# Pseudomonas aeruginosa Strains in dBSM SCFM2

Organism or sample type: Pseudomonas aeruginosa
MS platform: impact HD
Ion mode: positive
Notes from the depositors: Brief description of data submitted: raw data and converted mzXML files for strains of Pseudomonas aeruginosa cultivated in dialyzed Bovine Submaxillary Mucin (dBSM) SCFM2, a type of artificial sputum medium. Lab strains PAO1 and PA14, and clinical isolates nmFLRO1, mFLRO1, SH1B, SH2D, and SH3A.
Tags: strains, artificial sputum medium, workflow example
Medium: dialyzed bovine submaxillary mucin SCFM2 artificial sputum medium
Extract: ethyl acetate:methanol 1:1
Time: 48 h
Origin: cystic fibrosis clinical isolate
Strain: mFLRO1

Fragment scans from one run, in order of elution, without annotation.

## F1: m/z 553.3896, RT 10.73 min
strong (>30%): 551.625 313.177 553.383
medium (5-30%): 314.181 550.623
weak (<5%): 263.196 315.177 298.344

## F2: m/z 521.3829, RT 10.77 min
strong (>30%): 355.279 127.111 377.259 519.245 270.312
medium (5-30%): 454.205 252.870 204.066 155.144 218.915 183.098

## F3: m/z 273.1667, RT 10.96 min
strong (>30%): 273.167
medium (5-30%): 254.247 148.098 185.085 88.074 133.972 80.048
weak (<5%): 217.108

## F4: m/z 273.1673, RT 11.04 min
strong (>30%): 273.170
medium (5-30%): 106.090 230.143 189.114 114.063

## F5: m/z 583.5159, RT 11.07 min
strong (>30%): 583.516
medium (5-30%): 135.002
weak (<5%): 299.303 226.952 244.980 581.497 200.953 158.963 537.533 581.348 242.937 378.908 311.123 538.538 327.337 519.280 513.287 513.387 215.108 255.121 279.116

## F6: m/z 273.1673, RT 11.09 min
strong (>30%): 273.166
medium (5-30%): 231.121 100.077 149.068 187.060

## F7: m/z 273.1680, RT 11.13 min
strong (>30%): 273.165
medium (5-30%): 90.975 156.179 217.103 231.120

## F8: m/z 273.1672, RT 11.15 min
strong (>30%): 273.166
medium (5-30%): 256.268 230.141 135.000 70.063
weak (<5%): 150.068 172.081

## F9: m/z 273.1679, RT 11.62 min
strong (>30%): 273.166
medium (5-30%): 231.123 100.077 172.079
weak (<5%): 217.104

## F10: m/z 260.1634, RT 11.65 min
strong (>30%): 175.065
medium (5-30%): 147.072 189.081 103.098

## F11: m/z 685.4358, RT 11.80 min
strong (>30%): 685.429
weak (<5%): 683.532 537.397 137.057 662.731 633.365 209.076 311.294 151.076 409.181 668.453 620.448

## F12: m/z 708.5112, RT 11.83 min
strong (>30%): 607.371 663.432 551.310 495.249 664.432
medium (5-30%): 496.253 439.190 553.322

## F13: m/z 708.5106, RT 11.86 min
strong (>30%): 663.432 607.371 551.310 495.252 664.436
medium (5-30%): 552.314 496.253 439.189

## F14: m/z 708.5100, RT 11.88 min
strong (>30%): 607.390 663.452 551.328 495.265 664.454 608.393
medium (5-30%): 665.457 439.205 609.401 553.333
weak (<5%): 708.507 610.403 226.952

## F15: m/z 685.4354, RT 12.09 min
strong (>30%): 685.431
weak (<5%): 226.949 683.445 200.953 654.156 378.916 650.914 244.976 423.229 683.665 158.960 407.248 271.150

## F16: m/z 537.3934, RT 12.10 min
strong (>30%): 537.391 200.951
medium (5-30%): 369.203 64.976
weak (<5%): 497.279 158.966 535.307 297.131 421.330

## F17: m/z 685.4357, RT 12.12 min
strong (>30%): 685.426
weak (<5%): 200.950 135.002 226.951 651.415 683.427 673.659 64.978 158.960 663.036 270.978 667.442 576.854 615.578 683.789 338.956 632.896 489.893 293.124 421.237

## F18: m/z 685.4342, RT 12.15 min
strong (>30%): 685.427
weak (<5%): 158.961 226.950 662.751 683.621 89.057 353.051 670.994 666.666 682.625 600.863 619.529 620.399 415.246 654.350 258.993 410.266 287.198 311.289 324.946 371.236 649.410

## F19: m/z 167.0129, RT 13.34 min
strong (>30%): 84.959
medium (5-30%): 124.088 106.003 142.957
weak (<5%): 138.104

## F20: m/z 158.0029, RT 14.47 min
strong (>30%): 79.021
medium (5-30%): 63.997 116.978
weak (<5%): 58.988 141.979 152.984
